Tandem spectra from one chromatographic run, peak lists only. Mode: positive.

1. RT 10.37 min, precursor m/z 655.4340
    461.331 | 283
    462.368 | 43
    470.476 | 153
    545.393 | 999
    592.469 | 46
    596.722 | 87
    597.512 | 350
    599.468 | 56
    610.252 | 42
    637.335 | 45
    638.515 | 40
    655.443 | 257

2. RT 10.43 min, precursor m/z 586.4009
    279.237 | 42
    341.420 | 42
    391.286 | 47
    405.307 | 46
    431.293 | 112
    432.210 | 68
    470.323 | 69
    477.379 | 72
    487.331 | 999
    495.333 | 60
    505.423 | 151
    523.438 | 388
    526.367 | 201
    541.244 | 255
    542.249 | 43
    545.393 | 41
    550.294 | 42
    552.237 | 56
    558.234 | 81
    568.406 | 256
    569.475 | 172
    578.141 | 48

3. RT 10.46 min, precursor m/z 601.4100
    115.123 | 999
    115.957 | 54
    202.786 | 59
    253.812 | 62
    324.309 | 63
    352.126 | 71
    459.456 | 64
    491.232 | 71
    509.194 | 133
    594.784 | 73

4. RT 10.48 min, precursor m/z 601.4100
    133.097 | 164
    251.158 | 172
    283.229 | 183
    319.230 | 243
    320.247 | 170
    405.368 | 184
    480.471 | 199
    486.421 | 190
    499.243 | 308
    503.794 | 221
    504.599 | 183
    507.872 | 272
    509.384 | 545
    517.208 | 216
    538.454 | 190
    541.157 | 290
    543.304 | 185
    545.343 | 999
    556.540 | 847
    560.038 | 180
    583.454 | 999
    584.531 | 574

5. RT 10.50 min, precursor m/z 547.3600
    102.137 | 157
    106.050 | 183
    197.856 | 137
    200.178 | 127
    203.142 | 372
    218.168 | 293
    249.273 | 150
    323.753 | 140
    343.039 | 155
    405.316 | 999
    432.238 | 186
    453.032 | 142
    502.277 | 390
    504.248 | 170
    522.313 | 137

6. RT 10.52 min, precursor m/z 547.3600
    362.250 | 75
    405.397 | 83
    484.336 | 50
    487.274 | 105
    488.361 | 92
    502.238 | 999
    515.326 | 98
    529.212 | 142

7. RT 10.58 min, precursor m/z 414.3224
    85.070 | 30
    95.093 | 20
    109.090 | 24
    111.152 | 28
    123.104 | 24
    137.038 | 40
    145.050 | 93
    151.122 | 13
    193.105 | 84
    211.184 | 263
    217.170 | 98
    235.236 | 33
    253.291 | 26
    270.212 | 11
    337.312 | 28
    351.158 | 53
    355.266 | 177
    369.213 | 67
    396.323 | 30
    397.287 | 18
    414.326 | 999

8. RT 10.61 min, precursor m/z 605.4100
    546.404 | 167
    547.355 | 999

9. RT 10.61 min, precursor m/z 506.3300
    375.171 | 58
    376.176 | 310
    377.178 | 401
    432.238 | 213
    433.240 | 677
    461.221 | 999
    489.303 | 478

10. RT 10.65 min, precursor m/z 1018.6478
    342.303 | 81
    531.392 | 999
    532.317 | 323
    537.890 | 173
    615.126 | 126
    644.364 | 147
    693.463 | 138
    711.538 | 280
    712.308 | 212
    745.608 | 123
    773.231 | 105
    856.655 | 454
    878.652 | 370
    906.482 | 103
    928.614 | 95
    931.620 | 477
    933.531 | 120
    948.898 | 199
    973.900 | 105
    982.640 | 473
    1000.505 | 577
    1001.601 | 287

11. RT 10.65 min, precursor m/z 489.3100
    319.110 | 93
    320.113 | 241
    321.115 | 253
    375.172 | 99
    376.175 | 590
    377.178 | 999
    433.240 | 112

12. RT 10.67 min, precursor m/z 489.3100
    376.153 | 77
    377.142 | 105
    432.248 | 306
    433.244 | 999

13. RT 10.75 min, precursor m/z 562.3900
    208.995 | 99
    325.173 | 133
    345.206 | 72
    404.352 | 72
    411.451 | 91
    431.207 | 80
    432.403 | 132
    461.339 | 106
    463.260 | 73
    475.154 | 90
    481.360 | 81
    487.366 | 182
    488.473 | 157
    489.335 | 175
    499.374 | 91
    502.351 | 107
    505.402 | 97
    506.389 | 220
    517.385 | 999
    518.255 | 123
    544.269 | 326
    545.366 | 625

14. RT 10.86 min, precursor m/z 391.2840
    113.049 | 346
    148.943 | 894
    166.934 | 163
    260.986 | 243
    279.062 | 999
    335.121 | 55
    373.245 | 67

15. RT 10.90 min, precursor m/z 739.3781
    254.931 | 229
    389.199 | 201
    503.498 | 233
    531.435 | 242
    545.432 | 999
    554.464 | 694
    588.451 | 293
    605.494 | 250
    616.075 | 191
    620.522 | 208
    631.121 | 188
    652.492 | 220
    654.293 | 197
    661.300 | 326
    665.306 | 351
    679.236 | 598
    681.536 | 204
    694.541 | 463
    702.881 | 246
    712.163 | 283
    721.535 | 946
    722.458 | 895

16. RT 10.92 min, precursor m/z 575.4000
    319.335 | 175
    330.882 | 70
    390.362 | 117
    405.360 | 73
    431.290 | 90
    432.225 | 92
    462.000 | 72
    477.425 | 202
    487.467 | 253
    488.329 | 999
    494.359 | 117
    501.228 | 135
    502.357 | 142
    512.381 | 81
    513.269 | 71
    515.327 | 101
    517.281 | 160
    519.457 | 70
    530.207 | 143
    533.475 | 213
    557.352 | 315
    558.228 | 195

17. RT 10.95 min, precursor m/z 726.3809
    361.272 | 153
    365.369 | 182
    366.303 | 158
    482.289 | 180
    525.439 | 168
    532.292 | 449
    541.404 | 325
    568.361 | 182
    579.697 | 165
    585.558 | 168
    628.595 | 666
    638.304 | 367
    639.377 | 241
    639.980 | 155
    668.438 | 166
    681.492 | 999
    682.581 | 214
    690.333 | 163
    698.975 | 157
    708.349 | 868
    709.458 | 191
    724.750 | 165

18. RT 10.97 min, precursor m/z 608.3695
    422.272 | 163
    423.437 | 350
    433.273 | 200
    465.487 | 128
    471.283 | 321
    478.418 | 160
    491.557 | 125
    492.423 | 109
    507.253 | 290
    508.329 | 111
    510.491 | 428
    519.401 | 211
    545.457 | 120
    548.725 | 182
    549.768 | 510
    550.926 | 246
    552.348 | 482
    563.321 | 814
    567.239 | 112
    578.037 | 137
    590.335 | 999
    591.409 | 670

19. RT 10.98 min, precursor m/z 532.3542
    319.109 | 41
    375.172 | 999
    431.234 | 757
    487.297 | 276
    532.355 | 44

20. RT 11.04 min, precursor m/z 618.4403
    132.051 | 385
    267.241 | 92
    286.975 | 79
    487.348 | 75
    488.296 | 103
    495.436 | 83
    501.082 | 108
    519.379 | 344
    537.360 | 81
    546.487 | 96
    555.290 | 192
    558.314 | 87
    559.221 | 269
    560.367 | 999
    565.219 | 89
    573.367 | 420
    574.485 | 95
    575.343 | 100
    583.486 | 78
    600.321 | 514
    601.474 | 257
    602.132 | 75

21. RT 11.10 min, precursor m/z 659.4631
    223.196 | 156
    377.318 | 187
    378.433 | 135
    397.321 | 188
    483.232 | 220
    489.404 | 350
    513.107 | 153
    549.404 | 217
    561.449 | 532
    568.237 | 248
    577.175 | 387
    579.540 | 244
    596.457 | 201
    599.170 | 528
    601.322 | 615
    602.468 | 308
    603.277 | 275
    608.767 | 138
    614.380 | 278
    617.381 | 147
    641.392 | 999
    642.420 | 359

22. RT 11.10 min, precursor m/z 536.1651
    147.065 | 56
    149.045 | 633
    167.055 | 79
    221.084 | 137
    223.063 | 106
    225.042 | 41
    239.094 | 51
    281.051 | 919
    299.061 | 999
    326.965 | 53
    341.017 | 116
    344.976 | 280
    359.028 | 175
    377.176 | 96
    378.181 | 120
    379.184 | 63
    415.036 | 532
    433.241 | 44
    434.244 | 88
    435.247 | 69
    491.315 | 45

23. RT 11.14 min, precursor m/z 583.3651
    481.183 | 404
    482.174 | 999
    520.161 | 60
    525.305 | 106
    526.324 | 76
    527.377 | 245
    538.346 | 122
    539.166 | 41
    565.365 | 212
    566.366 | 95

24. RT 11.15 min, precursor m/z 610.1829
    149.045 | 174
    221.084 | 261
    239.095 | 127
    266.999 | 58
    281.051 | 137
    285.009 | 286
    299.062 | 196
    355.070 | 999
    400.984 | 132
    415.036 | 106
    418.995 | 63
    425.325 | 49

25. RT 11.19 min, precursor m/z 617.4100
    131.103 | 48
    519.471 | 45
    545.386 | 208
    554.353 | 57
    557.630 | 52
    558.621 | 85
    559.429 | 999
    572.328 | 111
    573.402 | 48
    599.550 | 199
    600.355 | 108
    609.240 | 42

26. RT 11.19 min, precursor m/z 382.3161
    103.075 | 999
    121.003 | 49
    174.173 | 53
    216.058 | 57
    232.899 | 63
    325.177 | 119
    326.187 | 69
    341.915 | 62
    353.207 | 54
    367.227 | 63
    368.831 | 57
    373.696 | 60

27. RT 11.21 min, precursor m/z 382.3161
    103.045 | 999
    175.147 | 566
    319.250 | 67
    322.244 | 61
    325.264 | 76
    326.321 | 111
    337.213 | 382
    364.275 | 214
    365.321 | 149

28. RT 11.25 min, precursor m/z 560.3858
    156.145 | 324
    171.161 | 235
    223.133 | 245
    229.101 | 246
    258.149 | 289
    301.247 | 259
    341.223 | 263
    403.182 | 754
    407.399 | 248
    413.347 | 323
    429.102 | 301
    430.419 | 283
    447.170 | 478
    479.468 | 830
    486.252 | 349
    487.415 | 998
    497.340 | 421
    500.549 | 614
    514.869 | 276
    515.528 | 999
    517.014 | 453
    542.548 | 409

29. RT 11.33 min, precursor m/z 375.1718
    263.047 | 498
    319.109 | 999
    375.172 | 546

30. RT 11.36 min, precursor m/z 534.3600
    432.302 | 128
    433.270 | 197
    487.529 | 43
    488.377 | 446
    489.356 | 999

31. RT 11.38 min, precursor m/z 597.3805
    341.260 | 172
    356.200 | 443
    370.296 | 268
    379.287 | 165
    398.462 | 212
    422.095 | 174
    426.410 | 277
    453.258 | 207
    478.301 | 176
    483.523 | 170
    484.585 | 191
    519.179 | 229
    534.432 | 698
    536.504 | 173
    538.431 | 272
    541.189 | 613
    544.023 | 211
    551.309 | 341
    552.356 | 882
    563.537 | 178
    579.235 | 999
    580.374 | 269

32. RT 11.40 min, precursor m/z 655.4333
    199.136 | 41
    341.338 | 50
    470.460 | 117
    543.282 | 40
    545.373 | 999
    597.345 | 381
    599.412 | 521
    600.324 | 74
    637.304 | 81
    638.311 | 40

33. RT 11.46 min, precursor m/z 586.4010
    353.368 | 69
    362.413 | 105
    377.427 | 66
    424.906 | 74
    431.278 | 297
    463.406 | 71
    487.365 | 999
    488.392 | 76
    499.321 | 85
    505.373 | 236
    507.359 | 77
    523.417 | 523
    526.365 | 289
    527.398 | 116
    530.458 | 65
    541.428 | 417
    545.140 | 165
    551.388 | 76
    556.419 | 64
    568.384 | 497
    569.503 | 642
    580.431 | 81

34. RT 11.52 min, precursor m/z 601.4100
    198.906 | 43
    271.250 | 59
    277.237 | 51
    279.118 | 58
    341.349 | 99
    424.301 | 57
    451.210 | 346
    452.192 | 999
    497.326 | 72
    499.082 | 66
    502.306 | 119
    503.370 | 74
    504.364 | 44
    526.958 | 58
    538.518 | 54
    541.174 | 109
    543.486 | 66
    545.267 | 137
    554.772 | 104
    556.216 | 434
    583.425 | 254
    584.503 | 101

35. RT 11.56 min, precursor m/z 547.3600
    362.316 | 85
    405.414 | 48
    487.349 | 59
    488.333 | 75
    502.230 | 999
    503.284 | 59
    529.268 | 314
    530.233 | 47
    538.640 | 74
    547.359 | 144

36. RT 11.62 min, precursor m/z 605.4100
    546.404 | 164
    547.372 | 999
    560.371 | 40

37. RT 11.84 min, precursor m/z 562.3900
    167.093 | 89
    258.097 | 150
    333.289 | 119
    431.414 | 93
    449.501 | 102
    461.262 | 137
    464.041 | 169
    471.357 | 123
    474.276 | 163
    475.336 | 129
    481.136 | 242
    489.353 | 95
    495.739 | 99
    499.383 | 294
    502.459 | 210
    504.309 | 169
    506.835 | 100
    516.352 | 97
    517.275 | 999
    518.217 | 196
    544.332 | 718
    545.436 | 545

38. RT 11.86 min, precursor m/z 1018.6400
    275.937 | 204
    301.377 | 234
    531.465 | 471
    532.357 | 539
    550.269 | 212
    553.445 | 196
    599.445 | 168
    650.250 | 266
    668.523 | 269
    674.311 | 291
    705.318 | 188
    714.455 | 177
    854.883 | 303
    871.650 | 440
    878.842 | 377
    880.594 | 358
    930.466 | 505
    931.678 | 940
    956.104 | 292
    983.110 | 269
    1000.731 | 999
    1001.665 | 285

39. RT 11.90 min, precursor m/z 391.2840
    113.086 | 334
    148.921 | 999
    166.961 | 169
    261.094 | 173
    279.086 | 858
    373.194 | 64

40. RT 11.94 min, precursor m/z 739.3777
    190.184 | 313
    253.146 | 333
    283.216 | 319
    493.496 | 312
    507.533 | 317
    526.575 | 380
    532.567 | 349
    533.399 | 316
    545.492 | 928
    548.460 | 324
    554.438 | 375
    641.591 | 659
    657.126 | 291
    658.596 | 299
    681.287 | 494
    683.333 | 350
    693.622 | 998
    694.456 | 402
    703.566 | 640
    709.206 | 313
    721.210 | 999
    722.242 | 843

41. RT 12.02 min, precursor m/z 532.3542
    319.110 | 42
    375.172 | 999
    431.235 | 795
    487.297 | 282
    532.354 | 54

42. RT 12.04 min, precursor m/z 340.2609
    123.116 | 259
    123.992 | 148
    172.114 | 146
    175.874 | 140
    199.113 | 173
    201.814 | 136
    231.103 | 168
    294.907 | 318
    297.959 | 244
    314.873 | 143
    324.987 | 999

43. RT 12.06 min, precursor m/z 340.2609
    74.099 | 999
    267.213 | 71
    277.240 | 63
    284.126 | 47
    295.097 | 260
    322.174 | 332
    323.173 | 146

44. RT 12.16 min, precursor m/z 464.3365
    123.014 | 45
    159.124 | 70
    243.139 | 132
    267.227 | 47
    285.286 | 43
    297.007 | 141
    298.129 | 227
    334.229 | 65
    387.277 | 107
    390.119 | 52
    401.262 | 108
    407.331 | 63
    408.138 | 999
    409.122 | 149
    419.342 | 382
    433.153 | 116
    446.178 | 219
    447.143 | 670
    448.126 | 41

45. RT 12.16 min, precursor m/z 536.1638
    149.045 | 543
    167.055 | 103
    221.084 | 115
    222.766 | 41
    239.095 | 70
    239.922 | 44
    281.051 | 999
    299.061 | 957
    326.966 | 59
    337.739 | 55
    341.016 | 118
    344.976 | 206
    359.029 | 130
    368.775 | 47
    377.172 | 49
    378.181 | 189
    379.186 | 88
    381.079 | 45
    415.036 | 509
    434.246 | 79
    435.247 | 146

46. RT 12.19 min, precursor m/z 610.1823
    149.045 | 158
    221.084 | 295
    239.094 | 130
    266.999 | 54
    281.051 | 152
    285.009 | 298
    299.061 | 176
    344.976 | 54
    355.069 | 999
    400.984 | 121
    415.036 | 94
    418.995 | 62

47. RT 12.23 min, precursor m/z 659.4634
    195.053 | 209
    277.269 | 188
    396.224 | 257
    465.326 | 241
    482.359 | 196
    541.607 | 263
    545.422 | 274
    549.337 | 509
    555.431 | 444
    561.562 | 511
    567.435 | 183
    572.327 | 306
    573.489 | 209
    586.260 | 196
    596.508 | 207
    597.186 | 203
    599.326 | 479
    601.479 | 626
    603.168 | 237
    614.393 | 401
    641.106 | 715
    642.207 | 999

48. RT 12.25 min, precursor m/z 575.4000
    221.229 | 99
    237.196 | 104
    239.158 | 132
    319.316 | 116
    358.919 | 169
    388.301 | 101
    432.383 | 96
    471.115 | 871
    477.516 | 113
    487.439 | 405
    488.340 | 747
    502.468 | 180
    512.291 | 192
    515.236 | 100
    530.444 | 999
    533.440 | 228
    539.468 | 151
    556.601 | 132
    557.425 | 319
    558.608 | 148
    566.731 | 115
    567.458 | 100

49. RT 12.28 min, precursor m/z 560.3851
    175.113 | 187
    279.130 | 236
    302.234 | 155
    308.273 | 121
    312.264 | 142
    342.180 | 254
    383.259 | 193
    401.313 | 139
    422.326 | 210
    439.197 | 236
    450.699 | 117
    455.473 | 385
    463.320 | 131
    485.399 | 204
    487.406 | 999
    488.323 | 420
    496.454 | 155
    497.438 | 251
    515.328 | 789
    516.484 | 420
    542.384 | 514
    543.396 | 417

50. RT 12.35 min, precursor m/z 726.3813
    296.121 | 191
    364.387 | 318
    439.489 | 206
    509.431 | 227
    521.928 | 202
    523.578 | 190
    532.321 | 218
    541.528 | 491
    571.427 | 185
    585.538 | 390
    596.489 | 187
    628.661 | 999
    639.389 | 222
    662.795 | 187
    663.674 | 339
    681.350 | 707
    682.562 | 327
    688.303 | 237
    690.422 | 276
    691.269 | 232
    708.594 | 583
    709.484 | 614

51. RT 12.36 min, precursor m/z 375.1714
    263.047 | 488
    319.109 | 999
    375.172 | 526

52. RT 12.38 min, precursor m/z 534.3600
    375.173 | 150
    376.175 | 783
    377.177 | 840
    431.231 | 70
    432.238 | 461
    433.240 | 999
    488.302 | 73
    489.303 | 378
    534.357 | 91

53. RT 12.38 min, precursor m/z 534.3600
    432.277 | 116
    433.279 | 183
    488.357 | 330
    489.352 | 999

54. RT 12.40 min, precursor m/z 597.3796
    355.289 | 381
    371.971 | 210
    454.469 | 150
    456.484 | 195
    477.449 | 220
    493.388 | 175
    495.108 | 129
    506.474 | 235
    523.231 | 180
    526.728 | 150
    531.497 | 160
    534.349 | 634
    535.316 | 217
    537.097 | 163
    539.284 | 207
    541.298 | 402
    552.265 | 999
    553.407 | 267
    555.299 | 197
    561.284 | 156
    579.338 | 268
    580.413 | 473

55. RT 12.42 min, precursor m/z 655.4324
    543.180 | 101
    545.336 | 309
    597.292 | 187
    599.320 | 999
    600.399 | 128
    607.263 | 63
    637.427 | 76

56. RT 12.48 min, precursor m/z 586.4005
    431.325 | 136
    487.294 | 999
    505.489 | 44
    523.547 | 61
    525.457 | 60
    526.279 | 260
    541.306 | 131
    545.316 | 146
    568.490 | 70
    569.429 | 217

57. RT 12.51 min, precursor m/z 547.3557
    362.358 | 46
    405.324 | 55
    487.398 | 113
    488.362 | 45
    501.191 | 50
    502.302 | 999
    529.345 | 145
    530.442 | 141

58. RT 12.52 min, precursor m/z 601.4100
    339.200 | 144
    341.406 | 142
    449.161 | 327
    450.209 | 955
    452.225 | 422
    458.215 | 138
    488.318 | 416
    495.251 | 302
    497.286 | 242
    502.258 | 315
    503.378 | 162
    538.189 | 675
    541.196 | 367
    543.258 | 285
    545.261 | 425
    546.193 | 354
    555.563 | 203
    556.314 | 999
    557.488 | 324
    565.210 | 215
    583.386 | 508
    584.471 | 691

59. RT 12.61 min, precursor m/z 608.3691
    137.178 | 182
    423.500 | 259
    478.245 | 175
    485.364 | 407
    487.387 | 230
    503.190 | 391
    504.103 | 303
    505.331 | 231
    507.314 | 415
    517.229 | 213
    520.489 | 244
    533.519 | 183
    535.420 | 214
    545.401 | 383
    550.422 | 410
    552.267 | 278
    553.147 | 466
    561.348 | 177
    563.178 | 611
    573.377 | 180
    590.478 | 911
    591.346 | 999

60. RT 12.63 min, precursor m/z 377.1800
    263.047 | 252
    264.050 | 759
    265.052 | 999
    320.113 | 292
    321.115 | 759
    377.180 | 130

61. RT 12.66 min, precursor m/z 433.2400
    98.984 | 999
    208.953 | 183
    210.950 | 267
    320.112 | 44
    320.921 | 43
    321.114 | 83
    376.175 | 83
    377.179 | 309

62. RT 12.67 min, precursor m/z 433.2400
    275.177 | 58
    320.906 | 301
    322.893 | 229
    376.167 | 298
    377.189 | 999
    388.329 | 40
    415.229 | 70
    416.222 | 42

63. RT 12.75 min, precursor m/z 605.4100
    265.218 | 47
    546.382 | 182
    547.368 | 999
    560.462 | 58

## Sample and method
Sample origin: Mus musculus
MS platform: LTQ Orbitrap Velos
Time: 1 days
Treatment: mock infection (PBS)
Method: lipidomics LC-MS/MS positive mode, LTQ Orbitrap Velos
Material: lung
Title: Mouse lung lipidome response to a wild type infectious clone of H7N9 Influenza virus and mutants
